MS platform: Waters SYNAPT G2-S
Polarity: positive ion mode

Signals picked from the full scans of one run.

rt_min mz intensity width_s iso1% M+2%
7.71 289.177 3.4e2 36 - -
7.71 134.070 3.0e2 23 - -
7.71 221.115 2.7e2 52 - -
7.71 105.033 1.8e2 20 - -
7.78 219.174 1.3e3 36 - -
7.78 184.888 8.3e2 92 - -
7.78 293.172 6.0e2 23 - -
7.78 195.121 1.7e2 21 - -
7.84 140.992 6.2e2 121 - -
7.84 156.042 5.4e2 51 - -
7.84 331.209 2.7e2 33 - -
7.92 268.263 1.1e3 23 - -
7.92 105.070 1.1e3 24 - -
7.92 336.249 1.0e3 20 - -
7.92 251.162 3.6e2 23 - -
7.92 311.219 2.9e2 28 - -
7.98 327.192 4.4e2 28 - -
7.98 464.280 4.0e2 28 - -
7.98 226.951 2.9e2 40 - -
7.98 101.509 2.5e2 33 - -
8.06 253.141 1.8e3 15 - -
8.06 345.203 5.5e2 43 - -
8.06 181.072 5.3e2 76 - -
8.06 125.971 2.9e2 64 - -
8.11 307.187 2.1e3 16 - -
8.11 259.166 7.3e2 28 - -
8.11 132.056 3.5e2 72 - -
8.11 138.980 3.4e2 28 - -
8.11 112.967 3.1e2 72 - -
8.11 287.099 2.6e2 56 - -
8.11 263.162 2.0e2 44 - -
8.11 224.029 1.8e2 28 - -
8.17 299.183 1.2e3 23 - -
8.17 194.117 8.4e2 169 - -
8.17 102.954 6.2e2 128 - -
8.17 140.995 5.6e2 72 - -
8.17 157.084 3.4e2 31 - -
8.17 709.318 1.8e2 31 - -
8.25 117.959 1.2e3 124 - -
8.25 249.182 1.0e3 16 - -
